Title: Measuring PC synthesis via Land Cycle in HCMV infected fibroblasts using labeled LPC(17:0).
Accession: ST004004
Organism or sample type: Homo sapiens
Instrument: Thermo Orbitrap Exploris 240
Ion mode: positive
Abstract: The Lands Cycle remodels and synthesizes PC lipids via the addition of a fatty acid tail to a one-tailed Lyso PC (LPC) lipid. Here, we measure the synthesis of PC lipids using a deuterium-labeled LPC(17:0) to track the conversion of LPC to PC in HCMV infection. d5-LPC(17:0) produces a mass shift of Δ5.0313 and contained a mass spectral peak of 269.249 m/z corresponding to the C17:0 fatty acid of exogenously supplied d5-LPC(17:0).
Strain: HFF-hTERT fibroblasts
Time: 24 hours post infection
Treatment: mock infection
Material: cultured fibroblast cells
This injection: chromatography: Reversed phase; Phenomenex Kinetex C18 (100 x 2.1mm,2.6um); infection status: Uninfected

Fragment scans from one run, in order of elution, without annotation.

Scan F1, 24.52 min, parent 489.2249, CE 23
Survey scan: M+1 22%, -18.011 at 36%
Top [above 50% of base peak]: 489.225 | High [20-50%]: 202.077 | Mid [5-20%]: 422.108 | Low [below 5%]: 67.930; 100.971; 273.709; 296.930; 308.844

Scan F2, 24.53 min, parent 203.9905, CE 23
Top [above 50% of base peak]: 202.078; 203.991 | Mid [5-20%]: 56.031; 78.942; 89.995; 142.857

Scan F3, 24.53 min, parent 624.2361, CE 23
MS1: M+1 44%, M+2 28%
Top [above 50% of base peak]: 202.078 | High [20-50%]: 94.083; 116.072; 136.171; 203.082; 209.042; 228.971; 267.923; 308.790; 601.049

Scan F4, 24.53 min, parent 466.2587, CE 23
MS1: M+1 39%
Top [above 50% of base peak]: 202.078 | Mid [5-20%]: 53.990; 199.031; 217.043; 240.014; 267.869

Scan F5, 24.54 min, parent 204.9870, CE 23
Top [above 50% of base peak]: 202.078; 204.987 | Mid [5-20%]: 60.035; 78.891; 88.978; 90.084

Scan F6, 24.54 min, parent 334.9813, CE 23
Top [above 50% of base peak]: 202.078 | High [20-50%]: 82.085; 203.082 | Mid [5-20%]: 134.085; 171.215; 301.043; 324.355

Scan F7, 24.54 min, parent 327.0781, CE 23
Top [above 50% of base peak]: 202.077; 327.079 | High [20-50%]: 203.083 | Mid [5-20%]: 67.923; 167.928; 270.136; 305.817; 307.714

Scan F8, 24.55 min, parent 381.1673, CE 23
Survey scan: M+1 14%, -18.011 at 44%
Top [above 50% of base peak]: 381.166 | Mid [5-20%]: 52.000; 87.868; 103.971; 146.188; 204.876; 228.964; 288.994; 329.856

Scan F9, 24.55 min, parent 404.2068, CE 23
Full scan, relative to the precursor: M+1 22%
Top [above 50% of base peak]: 133.872; 161.142; 182.945; 228.961; 334.366

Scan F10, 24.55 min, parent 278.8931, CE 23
Top [above 50% of base peak]: 212.017; 232.980; 263.308

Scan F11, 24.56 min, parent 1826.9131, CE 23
Top [above 50% of base peak]: 228.969 | High [20-50%]: 165.768; 168.960; 173.864; 239.921; 445.532; 629.556; 642.336; 964.126; 1461.775

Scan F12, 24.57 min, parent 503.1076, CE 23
Top [above 50% of base peak]: 228.961; 299.062 | High [20-50%]: 117.857; 167.056; 213.862; 281.050; 340.118; 415.037

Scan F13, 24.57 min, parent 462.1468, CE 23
Top [above 50% of base peak]: 51.047; 92.875; 141.856; 189.138; 247.164; 353.156; 366.258

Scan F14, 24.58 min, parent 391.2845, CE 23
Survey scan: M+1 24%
Top [above 50% of base peak]: 77.907; 123.033; 136.929; 215.154; 223.966; 347.775

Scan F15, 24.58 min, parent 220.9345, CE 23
Top [above 50% of base peak]: 90.977

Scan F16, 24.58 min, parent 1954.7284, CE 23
Top [above 50% of base peak]: 167.852; 222.705; 225.882; 228.473; 293.411; 356.940; 389.340; 415.813; 1015.430; 1037.875; 1062.313; 1256.116

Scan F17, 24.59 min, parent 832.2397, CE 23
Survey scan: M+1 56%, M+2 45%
Top [above 50% of base peak]: 355.070 | High [20-50%]: 299.062 | Mid [5-20%]: 141.029; 206.794; 221.085; 239.097; 281.051; 295.103; 359.028; 415.037; 429.089; 439.382; 503.106

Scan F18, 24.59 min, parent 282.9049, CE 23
Top [above 50% of base peak]: 67.656; 109.457; 183.373; 202.089 | High [20-50%]: 50.677; 52.314; 60.251; 72.644; 74.527

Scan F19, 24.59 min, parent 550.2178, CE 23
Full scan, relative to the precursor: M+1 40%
Top [above 50% of base peak]: 110.131; 142.031; 158.868; 202.066; 228.962; 233.784; 256.816; 277.227; 378.389; 475.506; 482.446

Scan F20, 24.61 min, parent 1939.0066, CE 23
Top [above 50% of base peak]: 228.959; 228.975 | High [20-50%]: 162.390; 202.089; 383.502; 844.529; 992.921; 1804.871; 1812.035

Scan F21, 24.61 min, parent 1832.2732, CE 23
Top [above 50% of base peak]: 228.966 | High [20-50%]: 202.089 | Mid [5-20%]: 164.363; 245.693; 332.339; 346.355; 363.969; 497.070; 533.705; 683.275; 720.427; 727.111; 735.592; 758.298; 1708.809

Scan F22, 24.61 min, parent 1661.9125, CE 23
Top [above 50% of base peak]: 167.602; 184.221; 187.471; 202.089; 235.232; 243.827; 253.806; 292.796; 317.087; 382.091; 440.605; 595.725; 696.033; 986.798; 1030.568

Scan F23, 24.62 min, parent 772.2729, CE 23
Top [above 50% of base peak]: 80.948; 85.114; 340.019; 532.002; 607.284

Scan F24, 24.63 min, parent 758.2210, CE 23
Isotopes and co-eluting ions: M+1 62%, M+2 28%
Top [above 50% of base peak]: 299.061; 429.088; 503.107 | High [20-50%]: 221.085; 281.051; 355.070; 359.029; 415.037 | Mid [5-20%]: 80.948; 107.967; 149.045; 167.056; 239.095; 341.019; 758.219 | Low [below 5%]: 225.044; 228.964; 553.606

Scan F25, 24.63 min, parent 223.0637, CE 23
Top [above 50% of base peak]: 223.064 | Mid [5-20%]: 54.915; 116.935

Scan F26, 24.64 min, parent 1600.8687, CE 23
Top [above 50% of base peak]: 202.089; 228.962; 323.013; 365.093; 417.027; 422.101; 499.772; 627.576; 1037.908; 1114.793; 1384.680

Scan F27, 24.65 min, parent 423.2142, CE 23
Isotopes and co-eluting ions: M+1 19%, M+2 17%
Top [above 50% of base peak]: 423.214 | Mid [5-20%]: 71.007; 71.065; 228.964

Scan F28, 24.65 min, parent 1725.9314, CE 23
Top [above 50% of base peak]: 150.733; 168.962; 202.089; 228.968; 267.728; 356.035; 518.543

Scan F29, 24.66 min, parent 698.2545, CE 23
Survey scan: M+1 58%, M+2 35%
Top [above 50% of base peak]: 92.043; 93.893; 190.102; 195.064; 228.973; 295.104; 369.123 | High [20-50%]: 221.086

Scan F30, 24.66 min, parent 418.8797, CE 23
Top [above 50% of base peak]: 64.528; 215.835; 228.967; 253.282 | High [20-50%]: 64.159; 212.663

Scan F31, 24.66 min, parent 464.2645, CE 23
Top [above 50% of base peak]: 88.978; 202.089; 337.348 | High [20-50%]: 67.989; 116.905

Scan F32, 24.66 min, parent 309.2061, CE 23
Top [above 50% of base peak]: 74.914; 103.060; 118.003; 163.945; 177.955; 293.109

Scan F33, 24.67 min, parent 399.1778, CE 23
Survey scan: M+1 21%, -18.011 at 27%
Top [above 50% of base peak]: 399.178 | Low [below 5%]: 98.007; 228.966; 234.120; 320.947

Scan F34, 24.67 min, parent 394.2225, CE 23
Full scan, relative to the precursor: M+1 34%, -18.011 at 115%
Top [above 50% of base peak]: 86.963; 88.001; 108.035; 228.959; 228.972; 303.875

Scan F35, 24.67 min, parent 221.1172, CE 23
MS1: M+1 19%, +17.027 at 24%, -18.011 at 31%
Top [above 50% of base peak]: 221.117 | High [20-50%]: 90.977 | Low [below 5%]: 190.067

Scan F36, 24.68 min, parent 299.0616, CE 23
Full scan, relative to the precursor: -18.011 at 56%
Top [above 50% of base peak]: 77.930; 79.894; 202.066; 202.089; 225.128; 294.746 | High [20-50%]: 208.237

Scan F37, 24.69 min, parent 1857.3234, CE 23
Top [above 50% of base peak]: 151.340; 297.505; 381.414; 1309.547

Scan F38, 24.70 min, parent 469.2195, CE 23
Top [above 50% of base peak]: 228.962; 469.220 | High [20-50%]: 129.036; 150.865; 202.089; 228.975; 253.080; 390.082; 410.135; 458.656

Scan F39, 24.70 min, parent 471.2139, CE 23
Top [above 50% of base peak]: 228.966; 471.214 | Mid [5-20%]: 66.065; 76.036; 243.811

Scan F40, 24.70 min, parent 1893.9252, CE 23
Top [above 50% of base peak]: 169.802; 202.089; 228.958; 265.610; 435.989; 443.647; 447.776; 771.968; 902.557; 1160.985 | High [20-50%]: 173.508

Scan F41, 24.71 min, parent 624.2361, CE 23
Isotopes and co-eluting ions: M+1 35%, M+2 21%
Top [above 50% of base peak]: 77.057; 101.010; 174.920; 185.048; 187.196; 202.089; 228.963; 233.229; 242.979; 326.814; 476.864; 536.967; 541.606 | High [20-50%]: 111.153

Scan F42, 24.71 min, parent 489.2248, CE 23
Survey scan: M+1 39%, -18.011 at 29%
Top [above 50% of base peak]: 489.225 | Mid [5-20%]: 83.924; 206.197; 228.961; 400.985; 464.116; 471.914

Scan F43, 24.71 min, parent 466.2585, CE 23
Top [above 50% of base peak]: 50.824; 61.419; 94.567; 127.815; 140.580; 142.526; 160.186; 228.970; 249.469; 335.013 | High [20-50%]: 68.141

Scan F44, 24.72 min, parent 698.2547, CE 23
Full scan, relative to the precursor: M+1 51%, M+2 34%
Top [above 50% of base peak]: 228.966 | High [20-50%]: 202.089 | Mid [5-20%]: 89.042; 131.027; 214.961; 311.202; 509.676; 597.368

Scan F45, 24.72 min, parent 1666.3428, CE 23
Top [above 50% of base peak]: 170.349; 173.501; 248.272; 717.284; 856.115; 1150.978; 1369.008

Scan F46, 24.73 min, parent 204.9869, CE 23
Top [above 50% of base peak]: 204.987 | Mid [5-20%]: 88.978; 109.095; 133.055; 134.164; 154.839; 175.957

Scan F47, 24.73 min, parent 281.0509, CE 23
Top [above 50% of base peak]: 203.085 | High [20-50%]: 281.051 | Mid [5-20%]: 59.091; 185.906

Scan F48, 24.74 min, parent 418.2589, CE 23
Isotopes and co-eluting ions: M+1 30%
Top [above 50% of base peak]: 60.073; 160.839; 307.915; 411.068

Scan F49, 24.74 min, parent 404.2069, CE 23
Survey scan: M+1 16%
Top [above 50% of base peak]: 68.056; 88.978; 89.954; 209.247; 228.968

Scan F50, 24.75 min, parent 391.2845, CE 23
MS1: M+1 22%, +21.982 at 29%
Top [above 50% of base peak]: 91.053; 228.968; 235.128; 261.087

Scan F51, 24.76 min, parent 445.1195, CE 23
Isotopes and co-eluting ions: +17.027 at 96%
Top [above 50% of base peak]: 82.920; 183.868; 383.898; 396.832

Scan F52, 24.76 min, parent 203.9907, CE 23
Top [above 50% of base peak]: 202.078; 203.990 | Mid [5-20%]: 46.907; 64.944; 100.031; 110.090; 114.148; 131.088

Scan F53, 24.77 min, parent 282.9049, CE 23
Top [above 50% of base peak]: 202.077; 228.966 | Mid [5-20%]: 51.076; 69.924; 165.917

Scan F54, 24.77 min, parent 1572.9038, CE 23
Top [above 50% of base peak]: 202.078 | High [20-50%]: 166.610; 228.961; 723.395; 1204.619 | Mid [5-20%]: 180.729; 209.427; 228.974; 267.740; 267.777; 328.254

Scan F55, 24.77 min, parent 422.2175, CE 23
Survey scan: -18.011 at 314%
Top [above 50% of base peak]: 202.078 | Mid [5-20%]: 135.134; 179.042; 191.938; 201.168; 338.875

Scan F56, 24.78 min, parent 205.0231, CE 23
Top [above 50% of base peak]: 202.078; 205.023 | Mid [5-20%]: 74.992; 82.955; 86.938; 87.077; 88.978; 145.101; 189.239; 203.083

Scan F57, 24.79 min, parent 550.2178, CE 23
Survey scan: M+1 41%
Top [above 50% of base peak]: 202.078 | High [20-50%]: 203.085; 228.963 | Mid [5-20%]: 71.957; 147.808; 387.875; 454.316; 493.116

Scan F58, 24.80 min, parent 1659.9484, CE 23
Top [above 50% of base peak]: 202.078; 228.966 | Mid [5-20%]: 231.238; 302.870; 372.172; 516.792

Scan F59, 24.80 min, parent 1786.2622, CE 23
Top [above 50% of base peak]: 202.078 | High [20-50%]: 228.969; 282.526; 322.345; 334.492; 343.900; 456.950; 502.737; 719.264; 1600.003 | Mid [5-20%]: 156.974; 254.096; 291.935

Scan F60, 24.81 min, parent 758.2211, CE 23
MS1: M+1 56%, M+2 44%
Top [above 50% of base peak]: 299.062; 429.088; 503.107 | High [20-50%]: 281.051; 355.069; 359.029; 415.037 | Mid [5-20%]: 149.045; 167.056; 202.066; 202.089; 221.085; 225.043; 239.095; 295.103; 341.018; 689.458; 758.225
